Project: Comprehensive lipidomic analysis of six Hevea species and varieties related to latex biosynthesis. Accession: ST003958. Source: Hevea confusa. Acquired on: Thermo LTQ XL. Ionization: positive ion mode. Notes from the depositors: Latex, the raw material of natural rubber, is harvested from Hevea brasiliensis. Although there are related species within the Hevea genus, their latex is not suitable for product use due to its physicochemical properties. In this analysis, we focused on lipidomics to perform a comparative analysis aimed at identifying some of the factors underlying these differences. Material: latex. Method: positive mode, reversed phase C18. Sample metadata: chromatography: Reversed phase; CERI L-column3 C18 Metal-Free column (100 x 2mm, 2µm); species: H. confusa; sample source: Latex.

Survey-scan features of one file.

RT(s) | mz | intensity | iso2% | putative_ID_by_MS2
72 | 381.1 | 2.2e4 | - |
72 | 293.1 | 1.2e4 | - |
73 | 268.1 | 1.2e4 | - |
75 | 365.1 | 1.9e4 | - |
77 | 599.4 | 4.7e4 | 8 |
77 | 216.1 | 2.1e4 | - |
81 | 713.4 | 4.8e4 | - |
81 | 882.6 | 1.6e4 | - |
86 | 996.6 | 1.3e4 | - |
168 | 415.2 | 1.5e5 | 5 |
171 | 281.1 | 7.2e4 | - | C15H21O5+
192 | 415.2 | 2.2e4 | - |
192 | 437.2 | 2.0e4 | - |
204 | 415.2 | 1.7e4 | - |
205 | 437.2 | 1.7e4 | - |
233 | 437.2 | 1.3e4 | - |
523 | 529.4 | 5.0e4 | - |
545 | 529.4 | 2.8e5 | - |
552 | 530.4 | 1.7e5 | 3 |
552 | 551.4 | 6.5e4 | - |
552 | 528.4 | 3.5e4 | - |
589 | 440.4 | 2.8e4 | - |
589 | 340.3 | 2.1e4 | - |
598 | 1010.5 | 2.0e4 | - |
605 | 1010.5 | 2.5e4 | - |
609 | 1011.5 | 1.9e4 | - |
621 | 531.3 | 5.8e4 | 7 |
621 | 263.1 | 3.5e4 | - |
621 | 397.2 | 1.9e4 | - |
638 | 381.3 | 1.2e4 | - |
648 | 1258.6 | 4.2e4 | - |
678 | 282.3 | 2.0e4 | - |
690 | 381.3 | 2.2e4 | - |
693 | 723.6 | 1.5e4 | - |
711 | 468.4 | 3.2e4 | 7 |
711 | 368.4 | 1.4e4 | - |
748 | 355.1 | 1.2e4 | - |
758 | 284.3 | 1.2e4 | - |
778 | 540.4 | 3.7e4 | - |
778 | 340.3 | 2.1e4 | - | C21H42NO2+
784 | 737.6 | 2.2e4 | - |
809 | 413.3 | 1.4e4 | - |
809 | 751.6 | 1.2e4 | - |
835 | 546.5 | 1.2e4 | - |
856 | 338.3 | 1.8e4 | - |
862 | 1006.7 | 2.2e4 | - |
862 | 1034.7 | 1.8e4 | - |
866 | 640.4 | 3.0e4 | - |
866 | 397.4 | 2.7e4 | - |
866 | 618.5 | 1.7e4 | - |
890 | 962.7 | 8.5e4 | 22 |
890 | 934.6 | 8.0e4 | 18 |
890 | 955.6 | 1.7e4 | - |
894 | 599.4 | 5.3e4 | - |
898 | 568.5 | 3.4e4 | - |
898 | 368.4 | 1.2e4 | - |
916 | 424.3 | 1.3e4 | - |
919 | 327.3 | 7.6e4 | - |
919 | 493.3 | 2.0e4 | - |
923 | 829.6 | 1.3e4 | - |
940 | 653.4 | 5.3e4 | - |
940 | 698.5 | 1.2e4 | - |
942 | 715.2 | 1.6e4 | - |
945 | 610.6 | 1.8e4 | - |
948 | 679.5 | 4.5e4 | - |
963 | 1226.8 | 1.8e4 | - |
963 | 1254.8 | 1.5e4 | - |
977 | 815.5 | 1.4e4 | - |
981 | 736.5 | 2.8e4 | 10 |
981 | 696.5 | 1.5e4 | - |
984 | 810.6 | 1.4e4 | - |
992 | 1138.8 | 2.1e4 | - |
992 | 1166.8 | 1.7e4 | - |
1004 | 355.3 | 6.2e4 | - |
1004 | 327.3 | 3.1e4 | - |
1004 | 521.4 | 2.9e4 | - |
1009 | 599.5 | 3.1e4 | - |
1009 | 719.5 | 1.9e4 | - |
1009 | 714.5 | 1.2e4 | - |
1017 | 638.6 | 3.8e4 | - |
1021 | 427.2 | 1.2e4 | - |
1025 | 681.5 | 4.1e4 | - |
1025 | 497.4 | 2.1e4 | - |
1025 | 609.3 | 1.9e4 | - |
1025 | 668.6 | 1.5e4 | - |
1029 | 812.6 | 1.7e4 | - |
1029 | 817.5 | 1.7e4 | - |
1038 | 1210.8 | 1.7e5 | - |
1038 | 1238.8 | 1.2e5 | - |
1038 | 1231.7 | 2.9e4 | - |
1038 | 1215.8 | 1.9e4 | - |
1053 | 965.6 | 2.2e4 | - |
1057 | 575.5 | 2.0e4 | - |
1065 | 764.6 | 1.3e5 | 10 |
1065 | 724.6 | 7.5e4 | 12 |
1065 | 601.5 | 4.8e4 | - |
1065 | 742.6 | 4.2e4 | 27 |
1065 | 562.5 | 3.2e4 | - |
1065 | 780.5 | 2.0e4 | - |
1065 | 716.5 | 1.6e4 | - |
